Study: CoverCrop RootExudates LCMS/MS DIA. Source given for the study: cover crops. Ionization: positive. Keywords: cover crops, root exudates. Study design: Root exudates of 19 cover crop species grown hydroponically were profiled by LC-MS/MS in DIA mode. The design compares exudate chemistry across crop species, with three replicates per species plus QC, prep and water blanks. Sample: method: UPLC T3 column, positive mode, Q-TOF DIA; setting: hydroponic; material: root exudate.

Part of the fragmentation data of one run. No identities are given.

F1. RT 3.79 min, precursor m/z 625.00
- > 50 %: 437.2360
- 15–50 %: 451.2153, 361.1527, 347.1690, 493.2986, 136.0635, 333.1878, 438.2375, 86.0968, 112.1128

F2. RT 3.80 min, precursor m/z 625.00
- > 50 %: 437.2359
- 15–50 %: 438.2381, 347.1678, 451.2149, 333.1884, 361.1530, 136.0628
- ≤ 15 %: 493.2992, 112.1124, 86.0965

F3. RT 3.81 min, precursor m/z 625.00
- > 50 %: 437.2364
- 15–50 %: 438.2394, 333.1887
- ≤ 15 %: 451.2160, 347.1685, 136.0632, 361.1533, 112.1128, 86.0967, 443.2979

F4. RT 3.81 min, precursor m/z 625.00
- > 50 %: 437.2363
- 15–50 %: 438.2389
- ≤ 15 %: 333.1888, 451.2154, 136.0629, 443.2977, 112.1125, 347.1686, 453.2106, 493.2996

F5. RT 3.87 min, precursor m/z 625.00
- > 50 %: 437.2361
- 15–50 %: 438.2400, 136.0630
- ≤ 15 %: 120.0809, 91.0545, 347.1683, 112.1126, 451.2150, 279.0945, 86.0966

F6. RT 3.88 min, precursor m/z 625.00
- > 50 %: 437.2358, 136.0632, 91.0545
- 15–50 %: 120.0810, 347.1675, 112.1124, 192.1014, 86.0969, 507.3151, 121.0289

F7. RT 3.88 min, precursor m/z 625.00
- > 50 %: 91.0544, 136.0629, 120.0810, 192.1025
- 15–50 %: 347.1682, 507.3144, 437.2358, 86.0969, 121.0288, 279.0934

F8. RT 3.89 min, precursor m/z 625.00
- > 50 %: 91.0545, 192.1024
- 15–50 %: 136.0627, 120.0814, 507.3147, 86.0970, 121.0286, 150.0909, 347.1676, 112.1123

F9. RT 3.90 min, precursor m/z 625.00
- > 50 %: 91.0544, 192.1023
- 15–50 %: 507.3150, 136.0633, 121.0288, 150.0911, 447.1843, 120.0814, 86.0968, 201.1230

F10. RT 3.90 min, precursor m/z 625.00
- > 50 %: 91.0546, 192.1019, 507.3150
- 15–50 %: 150.0906, 121.0287, 447.1836, 136.0630, 601.1527, 86.0969, 165.0696

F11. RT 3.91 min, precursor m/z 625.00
- > 50 %: 192.1021, 91.0546, 507.3154
- 15–50 %: 150.0912, 121.0294, 447.1848, 136.0637, 112.1125, 120.0813, 521.2585

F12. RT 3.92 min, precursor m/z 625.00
- > 50 %: 192.1020, 91.0547, 507.3151
- 15–50 %: 150.0908, 447.1834, 121.0290, 521.2562, 508.3177, 533.1476, 136.0627

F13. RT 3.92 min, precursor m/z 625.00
- > 50 %: 91.0545, 192.1020, 507.3145
- 15–50 %: 150.0910, 165.0701, 447.1848, 121.0294, 521.2569, 395.2145
- ≤ 15 %: 295.1530

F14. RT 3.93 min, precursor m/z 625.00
- > 50 %: 91.0545
- 15–50 %: 192.1020, 507.3142, 447.1834, 165.0702, 395.2159
- ≤ 15 %: 521.2571, 121.0292, 150.0911, 136.0632

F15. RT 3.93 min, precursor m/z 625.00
- > 50 %: 91.0545
- 15–50 %: 447.1835, 507.3151, 192.1019, 165.0698, 395.2148, 121.0292, 619.4156
- ≤ 15 %: 521.2583, 166.0782

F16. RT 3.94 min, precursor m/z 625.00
- > 50 %: 91.0544, 447.1840
- 15–50 %: 507.3150, 395.2153, 121.0296, 619.4149, 380.3009, 521.2576, 165.0696, 136.0632

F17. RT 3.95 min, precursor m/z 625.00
- > 50 %: 91.0546, 507.3148, 447.1839, 380.3010, 521.2585
- 15–50 %: 619.4162, 170.1182, 395.2162, 121.0293, 109.1018

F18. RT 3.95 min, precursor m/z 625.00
- > 50 %: 507.3151, 380.3006
- 15–50 %: 521.2569, 170.1179, 91.0543, 447.1845, 109.1015, 619.4156, 270.2068, 333.1887

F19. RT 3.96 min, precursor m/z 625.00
- > 50 %: 507.3149, 380.3005
- 15–50 %: 333.1883, 521.2567, 619.4149, 347.1712, 508.3167, 170.1171, 362.2900, 344.2790

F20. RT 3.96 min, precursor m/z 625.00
- > 50 %: 507.3147, 380.3004
- 15–50 %: 333.1883, 619.4150, 508.3172, 344.2790, 136.0639, 362.2900, 347.1684, 521.2563

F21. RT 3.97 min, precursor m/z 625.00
- > 50 %: 380.3010, 507.3155
- 15–50 %: 333.1884, 347.1702, 344.2795, 362.2902, 508.3180, 619.4142, 381.3038, 395.2148

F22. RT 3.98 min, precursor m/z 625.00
- > 50 %: 380.3008, 507.3153
- 15–50 %: 362.2905, 344.2797, 333.1885, 347.1686, 381.3039, 508.3183
- ≤ 15 %: 391.1940, 326.2697

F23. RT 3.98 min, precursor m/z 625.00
- > 50 %: 380.3005, 507.3147
- 15–50 %: 344.2793, 362.2899, 333.1880, 347.1682, 381.3043, 391.1937, 481.2608
- ≤ 15 %: 326.2690

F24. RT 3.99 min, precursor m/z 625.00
- > 50 %: 380.3005, 333.1884, 507.3153, 481.2621
- 15–50 %: 344.2796, 362.2900, 347.1679, 391.1938, 477.2305, 381.3037

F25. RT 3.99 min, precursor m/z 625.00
- > 50 %: 481.2622, 380.3008, 333.1887, 507.3150
- 15–50 %: 344.2798, 362.2899, 347.1683, 477.2312, 391.1943, 482.2654

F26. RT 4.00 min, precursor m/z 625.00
- > 50 %: 481.2617
- 15–50 %: 380.3005, 507.3149, 333.1888, 482.2648, 344.2791
- ≤ 15 %: 362.2900, 347.1678, 508.3177, 477.2317

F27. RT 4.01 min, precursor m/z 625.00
- > 50 %: 481.2617
- 15–50 %: 507.3150, 380.3008, 482.2650, 333.1881
- ≤ 15 %: 344.2795, 362.2899, 347.1677, 508.3181, 495.2421

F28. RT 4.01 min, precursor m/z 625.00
- > 50 %: 481.2617
- 15–50 %: 380.3008, 507.3151, 482.2653
- ≤ 15 %: 344.2795, 362.2904, 347.1672, 363.1981, 381.3038, 508.3176

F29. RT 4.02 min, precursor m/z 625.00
- > 50 %: 481.2617, 380.3004
- 15–50 %: 507.3148, 344.2794, 482.2650, 362.2901
- ≤ 15 %: 381.3039, 347.1676, 326.2693, 619.4141

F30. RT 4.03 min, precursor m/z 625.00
- > 50 %: 481.2617, 380.3009
- 15–50 %: 344.2797, 362.2902, 507.3149, 482.2655, 381.3040
- ≤ 15 %: 326.2692, 347.1679, 619.4150

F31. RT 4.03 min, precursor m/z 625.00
- > 50 %: 481.2617, 380.3004
- 15–50 %: 344.2794, 362.2899, 482.2654, 507.3149, 381.3036
- ≤ 15 %: 326.2690, 347.1678, 391.1931

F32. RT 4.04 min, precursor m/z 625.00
- > 50 %: 481.2620
- 15–50 %: 380.3008, 482.2655
- ≤ 15 %: 344.2799, 362.2903, 507.3153, 381.3042, 497.2363, 391.1936, 377.2150

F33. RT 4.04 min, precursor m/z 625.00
- > 50 %: 481.2624
- 15–50 %: 380.3006, 482.2647
- ≤ 15 %: 507.3150, 497.2355, 344.2794, 362.2899, 377.2146, 133.0867, 495.2413

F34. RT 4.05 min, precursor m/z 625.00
- > 50 %: 481.2613
- 15–50 %: 482.2650
- ≤ 15 %: 380.3005, 507.3145, 497.2361, 495.2413, 133.0867, 377.2144, 483.2706

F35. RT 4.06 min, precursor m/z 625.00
- > 50 %: 481.2617
- 15–50 %: 482.2651, 380.3002, 507.3151
- ≤ 15 %: 495.2413, 497.2354, 336.2255, 344.2795, 362.2899, 133.0863

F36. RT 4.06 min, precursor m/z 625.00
- > 50 %: 481.2617
- 15–50 %: 507.3148, 380.3008, 482.2653
- ≤ 15 %: 336.2255, 344.2792, 362.2895, 508.3172, 495.2424, 619.4145

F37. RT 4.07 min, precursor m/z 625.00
- > 50 %: 380.3006, 507.3150, 481.2616
- 15–50 %: 336.2254, 344.2790, 362.2898, 508.3167, 619.4141, 381.3040, 482.2656

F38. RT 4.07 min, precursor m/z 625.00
- > 50 %: 380.3006, 336.2256
- 15–50 %: 507.3141, 344.2794, 362.2899, 481.2612, 381.3038, 326.2690, 619.4130
- ≤ 15 %: 136.0627

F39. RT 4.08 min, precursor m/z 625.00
- > 50 %: 380.3003, 336.2256
- 15–50 %: 344.2793, 362.2902, 381.3040, 326.2685, 507.3138
- ≤ 15 %: 337.2288, 114.0918, 136.0623

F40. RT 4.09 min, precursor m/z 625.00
- > 50 %: 380.3004
- 15–50 %: 336.2256, 344.2794, 362.2901, 326.2689, 381.3038
- ≤ 15 %: 136.0629, 337.2283, 345.2820, 112.1126

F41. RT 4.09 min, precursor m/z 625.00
- > 50 %: 380.3004
- 15–50 %: 344.2793, 362.2899, 336.2255, 381.3038, 326.2682
- ≤ 15 %: 136.0635, 363.2937, 565.2816, 112.1122

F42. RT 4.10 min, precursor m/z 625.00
- > 50 %: 380.3007
- 15–50 %: 344.2795, 362.2897, 381.3036, 326.2684, 336.2257
- ≤ 15 %: 136.0626, 565.2840, 112.1120, 391.1943

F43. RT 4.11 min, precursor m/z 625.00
- > 50 %: 380.3005
- 15–50 %: 344.2791, 362.2898, 381.3042, 326.2694, 136.0631
- ≤ 15 %: 565.2823, 391.1943, 112.1125, 619.4155

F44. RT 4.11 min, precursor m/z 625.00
- > 50 %: 380.3005
- 15–50 %: 344.2787, 362.2895, 391.1931, 565.2830, 619.4136, 136.0629, 475.3238, 381.3029, 494.2749

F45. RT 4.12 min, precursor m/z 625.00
- > 50 %: 380.3008
- 15–50 %: 391.1938, 475.3251, 565.2824, 619.4152, 344.2786, 362.2895, 136.0628, 112.1123, 494.2801

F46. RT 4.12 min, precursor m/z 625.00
- > 50 %: 380.3004, 565.2823, 475.3252, 391.1937
- 15–50 %: 112.1122, 136.0629, 279.0941, 84.9600, 362.2890, 120.0809

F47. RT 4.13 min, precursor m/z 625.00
- > 50 %: 565.2827, 475.3251, 380.3000, 136.0638
- 15–50 %: 391.1925, 112.1124, 279.0942, 84.9604, 120.0808, 201.0473

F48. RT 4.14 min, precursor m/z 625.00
- > 50 %: 475.3246, 565.2827, 380.2997
- 15–50 %: 136.0634, 461.2721, 112.1125, 606.3815, 279.0929, 84.9600, 201.0472

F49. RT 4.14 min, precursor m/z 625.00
- > 50 %: 475.3252
- 15–50 %: 380.3006, 461.2722, 476.3282, 565.2834, 136.0623, 112.1121, 606.3827, 84.9600, 279.0938

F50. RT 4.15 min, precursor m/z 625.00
- > 50 %: 475.3254
- 15–50 %: 380.3004, 461.2715, 112.1126, 136.0622, 476.3278, 391.1951, 279.0935, 84.9603, 120.0808

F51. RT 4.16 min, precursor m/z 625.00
- > 50 %: 475.3268, 84.9601, 86.0969, 112.1125
- 15–50 %: 380.3011, 70.0658, 136.0623, 120.0813, 279.0945, 121.0288

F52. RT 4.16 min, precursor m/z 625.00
- > 50 %: 475.3248, 525.2870, 136.0634, 112.1123, 279.0942
- 15–50 %: 380.3008, 84.9600, 435.2195, 539.2666, 449.1998

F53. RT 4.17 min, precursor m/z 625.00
- > 50 %: 525.2867
- 15–50 %: 112.1120, 539.2664, 136.0623, 279.0938, 526.2894, 201.0467, 120.0808, 435.2204, 121.0285

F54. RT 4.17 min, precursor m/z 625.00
- > 50 %: 525.2872
- 15–50 %: 526.2908, 539.2669
- ≤ 15 %: 112.1122, 136.0624, 84.9599, 449.2010, 279.0950, 391.1930, 541.2629

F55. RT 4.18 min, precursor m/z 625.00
- > 50 %: 525.2875
- 15–50 %: 526.2910
- ≤ 15 %: 539.2669, 541.2620, 136.0629, 112.1122, 435.2194, 391.1941, 279.0941, 449.1968

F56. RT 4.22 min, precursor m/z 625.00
- > 50 %: 525.2875
- 15–50 %: 526.2933
- ≤ 15 %: 377.2144, 541.2610, 133.0864, 391.1937, 503.3059, 527.2935, 435.2194, 539.2668

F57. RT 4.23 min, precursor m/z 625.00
- > 50 %: 525.2880
- 15–50 %: 526.2915
- ≤ 15 %: 377.2143, 541.2617, 391.1938, 539.2673, 133.0866, 527.2932, 435.2199, 407.2245

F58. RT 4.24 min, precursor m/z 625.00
- > 50 %: 525.2877
- 15–50 %: 526.2913, 377.2142
- ≤ 15 %: 391.1938, 407.2244, 435.2198, 539.2669, 541.2619, 421.2388, 620.3981

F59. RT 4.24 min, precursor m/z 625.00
- > 50 %: 525.2881
- 15–50 %: 377.2144, 391.1938, 407.2245, 435.2201, 526.2909, 421.2396
- ≤ 15 %: 311.1830, 112.1124, 620.3987

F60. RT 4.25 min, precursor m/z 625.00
- > 50 %: 377.2143, 391.1939, 421.2400, 525.2874
- 15–50 %: 435.2198, 407.2234, 112.1121, 385.2191, 620.3981, 136.0637

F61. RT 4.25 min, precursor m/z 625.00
- > 50 %: 377.2148, 391.1941, 421.2407
- 15–50 %: 435.2204, 112.1127, 385.2200, 378.2181, 620.3993
- ≤ 15 %: 136.0635, 449.2013

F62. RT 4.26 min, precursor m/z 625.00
- > 50 %: 377.2147
- 15–50 %: 391.1935, 421.2401, 435.2197, 385.2192, 112.1128, 620.3989, 378.2180
- ≤ 15 %: 133.1011, 91.0547

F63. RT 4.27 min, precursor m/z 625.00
- > 50 %: 377.2145
- 15–50 %: 391.1942, 620.3981, 385.2199, 112.1124, 149.0239, 133.1009, 421.2401, 378.2186, 91.0548

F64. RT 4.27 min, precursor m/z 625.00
- > 50 %: 377.2147, 391.1939, 620.3983
- 15–50 %: 385.2193, 149.0237, 365.1219, 112.1124, 133.1011, 161.0717, 91.0545

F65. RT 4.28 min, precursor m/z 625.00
- > 50 %: 377.2150, 391.1938, 620.3984, 365.1209, 161.0715
- 15–50 %: 149.0235, 385.2193, 112.1124, 609.3087, 133.1008

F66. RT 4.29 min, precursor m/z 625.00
- > 50 %: 377.2145, 365.1209, 391.1936, 620.3981
- 15–50 %: 149.0237, 161.0721, 468.1265, 385.2196, 609.3088, 133.1010

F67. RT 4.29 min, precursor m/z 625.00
- > 50 %: 377.2147, 365.1208, 149.0238
- 15–50 %: 620.3986, 391.1935, 609.3098, 468.1273, 133.1006, 385.2187, 105.0700

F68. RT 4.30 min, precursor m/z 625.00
- > 50 %: 365.1208, 377.2148, 149.0238, 620.3987
- 15–50 %: 133.1013, 609.3095, 468.1273, 121.0286, 105.0700, 391.1941

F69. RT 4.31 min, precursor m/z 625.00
- > 50 %: 365.1208, 149.0236, 620.3989
- 15–50 %: 377.2151, 508.2990, 133.1010, 121.0286, 105.0701, 413.1786, 91.0546

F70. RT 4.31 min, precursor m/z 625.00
- > 50 %: 365.1214, 620.3993
- 15–50 %: 149.0241, 508.3000, 311.1837, 285.1302, 621.4017, 413.1788, 121.0290, 136.0628

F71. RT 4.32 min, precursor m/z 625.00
- > 50 %: 365.1208, 620.3986
- 15–50 %: 285.1305, 311.1827, 508.3000, 621.4009, 435.2201, 149.0236, 136.0634, 615.1688

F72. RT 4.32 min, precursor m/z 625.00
- > 50 %: 365.1213
- 15–50 %: 620.3997, 615.1692, 285.1305, 311.1834, 366.1252, 435.2198, 508.2989
- ≤ 15 %: 621.4026, 112.1123

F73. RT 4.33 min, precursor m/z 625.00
- > 50 %: 365.1208
- 15–50 %: 620.3986, 615.1680, 366.1248
- ≤ 15 %: 569.3134, 311.1834, 285.1302, 508.2984, 621.4016, 435.2192

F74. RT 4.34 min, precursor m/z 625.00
- > 50 %: 365.1210
- 15–50 %: 569.3143, 615.1686, 620.3995, 366.1252
- ≤ 15 %: 508.2990, 616.1724, 311.1830, 621.4019, 570.3177

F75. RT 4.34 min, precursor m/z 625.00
- > 50 %: 569.3143, 365.1209, 615.1681
- 15–50 %: 620.3988, 570.3174, 508.2994, 616.1725, 311.1834
- ≤ 15 %: 366.1245, 621.4023

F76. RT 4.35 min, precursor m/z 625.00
- > 50 %: 569.3141
- 15–50 %: 615.1682, 365.1207, 570.3171, 620.3994, 508.2989, 311.1832
- ≤ 15 %: 616.1725, 585.2889, 583.2936

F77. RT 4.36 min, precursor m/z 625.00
- > 50 %: 569.3143
- 15–50 %: 615.1686, 570.3173, 620.3994
- ≤ 15 %: 311.1831, 508.2993, 616.1725, 585.2883, 365.1207, 583.2924

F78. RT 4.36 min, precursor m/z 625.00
- > 50 %: 569.3146
- 15–50 %: 615.1685, 570.3180
- ≤ 15 %: 620.3992, 311.1834, 616.1719, 508.2991, 585.2883, 583.2938, 571.3188

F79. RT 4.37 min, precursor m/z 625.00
- > 50 %: 569.3144
- 15–50 %: 615.1685, 570.3175
- ≤ 15 %: 620.3988, 616.1722, 311.1831, 585.2886, 508.2994, 571.3198, 136.0630

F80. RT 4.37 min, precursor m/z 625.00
- > 50 %: 569.3142, 615.1685
- 15–50 %: 570.3176, 616.1723
- ≤ 15 %: 311.1832, 620.3989, 585.2878, 571.3195, 508.2992, 184.1330

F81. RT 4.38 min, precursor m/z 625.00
- > 50 %: 569.3152, 615.1680
- 15–50 %: 570.3183, 616.1717
- ≤ 15 %: 585.2872, 311.1831, 184.1333, 133.0865, 620.3992, 571.3275

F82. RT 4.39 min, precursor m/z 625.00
- > 50 %: 569.3151
- 15–50 %: 615.1686, 570.3195
- ≤ 15 %: 616.1724, 585.2886, 184.1333, 133.0866, 311.1832, 571.3235, 547.3325

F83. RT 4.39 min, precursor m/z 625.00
- > 50 %: 569.3143
- 15–50 %: 615.1684, 570.3176
- ≤ 15 %: 184.1333, 585.2883, 616.1719, 311.1830, 583.2934, 571.3199, 620.3987

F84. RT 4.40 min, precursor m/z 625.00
- > 50 %: 569.3143
- 15–50 %: 184.1335, 570.3178, 615.1684, 311.1835
- ≤ 15 %: 284.2224, 166.1228, 620.3989, 583.2930, 585.2886

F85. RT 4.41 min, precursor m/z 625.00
- > 50 %: 184.1336, 569.3141
- 15–50 %: 311.1833, 166.1229, 284.2223, 227.0603, 421.2402, 570.3173, 620.3982, 479.2468

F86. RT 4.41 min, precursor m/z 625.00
- > 50 %: 184.1335
- 15–50 %: 284.2224, 166.1228, 311.1833, 421.2405, 227.0592, 569.3135, 202.1445, 449.3099, 435.2202

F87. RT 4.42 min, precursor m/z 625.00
- > 50 %: 184.1333, 311.1830
- 15–50 %: 284.2226, 166.1228, 227.0595, 421.2404, 479.2467, 435.2193, 449.3087, 415.1641

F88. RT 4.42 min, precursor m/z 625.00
- > 50 %: 311.1833, 184.1335, 421.2407, 227.0596
- 15–50 %: 449.3096, 415.1644, 284.2226, 166.1230, 435.2206, 479.2464

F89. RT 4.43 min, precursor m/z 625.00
- > 50 %: 311.1828, 421.2406, 449.3096
- 15–50 %: 227.0596, 435.2202, 415.1637, 184.1333, 451.2511, 112.1123, 465.2671

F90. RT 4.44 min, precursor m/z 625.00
- > 50 %: 311.1832, 421.2408, 449.3093
- 15–50 %: 435.2206, 227.0594, 451.2507, 112.1124, 465.2677, 415.1641, 157.1340

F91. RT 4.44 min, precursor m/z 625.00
- > 50 %: 311.1835, 421.2410, 449.3097, 435.2206, 112.1125
- 15–50 %: 157.1338, 451.2513, 465.2675, 239.2126, 227.0602

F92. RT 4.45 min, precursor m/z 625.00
- > 50 %: 421.2403, 311.1833, 435.2202, 112.1125, 449.3091, 157.1339
- 15–50 %: 239.2120, 465.2665, 479.2469, 451.2503

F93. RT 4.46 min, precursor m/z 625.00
- > 50 %: 421.2408, 311.1831, 435.2203
- 15–50 %: 112.1123, 449.3091, 157.1335, 603.2983, 479.2482, 422.2442, 239.2127

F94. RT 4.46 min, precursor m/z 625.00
- > 50 %: 421.2407, 311.1830, 435.2203
- 15–50 %: 112.1125, 449.3077, 603.2982, 136.0629, 422.2441, 351.1785, 482.1064

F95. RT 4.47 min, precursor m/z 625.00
- > 50 %: 421.2404, 311.1832, 435.2201
- 15–50 %: 449.3089, 273.1679, 112.1123, 136.0625, 603.2993, 482.1065, 422.2437

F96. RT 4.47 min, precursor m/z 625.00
- > 50 %: 421.2404, 435.2190, 449.3086, 311.1830, 273.1674
- 15–50 %: 136.0633, 112.1123, 603.2982, 351.1779, 422.2436

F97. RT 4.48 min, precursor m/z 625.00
- > 50 %: 421.2406, 273.1679, 435.2201, 449.3086, 311.1828
- 15–50 %: 136.0627, 112.1125, 603.2979, 351.1782, 422.2432

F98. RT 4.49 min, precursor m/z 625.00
- > 50 %: 421.2406, 435.2202, 273.1678
- 15–50 %: 311.1834, 613.3396, 449.3091, 112.1125, 136.0630, 422.2432, 588.4091

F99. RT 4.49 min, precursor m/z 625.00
- > 50 %: 421.2407, 613.3403, 435.2202
- 15–50 %: 273.1677, 311.1833, 614.3432, 422.2438, 588.4088
- ≤ 15 %: 112.1124, 136.0626

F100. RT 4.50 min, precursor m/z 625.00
- > 50 %: 613.3405, 421.2408
- 15–50 %: 435.2204, 273.1678, 614.3439, 311.1831, 588.4091
- ≤ 15 %: 422.2446, 436.2243, 136.0629

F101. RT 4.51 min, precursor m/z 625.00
- > 50 %: 613.3409
- 15–50 %: 421.2411, 614.3445, 435.2206, 273.1682
- ≤ 15 %: 588.4102, 311.1839, 422.2441, 615.3448, 479.2471

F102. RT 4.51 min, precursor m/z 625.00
- > 50 %: 613.3406
- 15–50 %: 421.2410, 614.3445, 273.1678, 435.2206
- ≤ 15 %: 311.1834, 588.4089, 422.2445, 615.3453, 279.2079

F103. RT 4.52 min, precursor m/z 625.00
- > 50 %: 613.3400
- 15–50 %: 614.3439, 421.2407, 273.1677
- ≤ 15 %: 435.2201, 311.1834, 279.2073, 615.3457, 133.0870, 588.4083

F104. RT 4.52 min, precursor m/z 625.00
- > 50 %: 613.3400
- 15–50 %: 614.3441
- ≤ 15 %: 273.1675, 421.2404, 311.1831, 615.3453, 279.2066, 133.0867, 591.3580, 435.2197

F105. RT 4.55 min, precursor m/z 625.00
- > 50 %: 613.3400
- 15–50 %: 614.3436, 449.3099, 311.1831
- ≤ 15 %: 273.1677, 136.0629, 205.0810, 615.3461, 441.2474, 351.1793

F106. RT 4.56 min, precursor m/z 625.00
- > 50 %: 613.3400, 449.3096
- 15–50 %: 311.1833, 273.1680, 205.0807, 614.3427, 337.2095, 523.2722, 136.0626, 112.1124

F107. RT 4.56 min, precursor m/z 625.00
- > 50 %: 449.3096, 311.1833
- 15–50 %: 273.1682, 337.2098, 205.0800, 613.3391, 523.2711, 441.2465, 136.0625, 351.1786

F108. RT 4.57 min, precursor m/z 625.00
- > 50 %: 449.3094
- 15–50 %: 311.1829, 273.1682, 337.2103, 450.3119, 523.2720, 441.2458, 205.0804, 136.0634
- ≤ 15 %: 112.1123

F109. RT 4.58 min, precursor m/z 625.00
- > 50 %: 449.3100
- 15–50 %: 273.1678, 311.1829, 450.3119, 441.2460
- ≤ 15 %: 523.2715, 201.0471, 337.2094, 136.0638, 479.2471

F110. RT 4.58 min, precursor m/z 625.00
- > 50 %: 449.3096
- 15–50 %: 273.1681, 450.3121, 311.1824, 393.1892, 441.2451, 523.2713
- ≤ 15 %: 465.2678, 479.2464, 296.1483

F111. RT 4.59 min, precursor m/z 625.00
- > 50 %: 449.3096, 393.1882
- 15–50 %: 311.1833, 465.2669, 441.2458, 273.1680, 523.2717, 479.2470, 450.3122, 112.1121

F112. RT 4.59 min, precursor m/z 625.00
- > 50 %: 393.1883, 449.3091, 465.2670
- 15–50 %: 441.2458, 311.1831, 479.2467, 351.1778, 523.2729, 112.1125, 296.1474

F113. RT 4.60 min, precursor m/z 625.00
- > 50 %: 393.1887, 465.2674
- 15–50 %: 479.2469, 441.2461, 399.1689, 311.1823, 351.1778, 394.1913, 495.2772, 523.2734

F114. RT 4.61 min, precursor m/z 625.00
- > 50 %: 393.1884, 465.2671
- 15–50 %: 479.2467, 399.1660, 441.2456, 311.1833, 509.2933, 394.1929, 495.2772, 351.1781

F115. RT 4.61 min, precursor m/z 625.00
- > 50 %: 393.1884, 465.2672
- 15–50 %: 479.2460, 495.2770, 399.1649, 311.1835, 394.1917, 509.2935, 621.3826, 351.1785

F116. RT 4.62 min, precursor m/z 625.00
- > 50 %: 465.2665, 393.1884, 479.2462, 495.2770
- 15–50 %: 621.3830, 311.1831, 399.1649, 351.1771, 523.2722, 112.1126

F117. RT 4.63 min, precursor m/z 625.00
- > 50 %: 465.2666, 479.2464
- 15–50 %: 621.3829, 495.2775, 393.1888, 448.2784, 285.1314, 351.1784, 311.1830, 365.1936

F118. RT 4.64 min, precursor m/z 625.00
- > 50 %: 465.2671, 479.2469
- 15–50 %: 621.3837, 351.1790, 365.1936, 112.1126, 285.1317, 466.2709, 448.2790, 561.2527
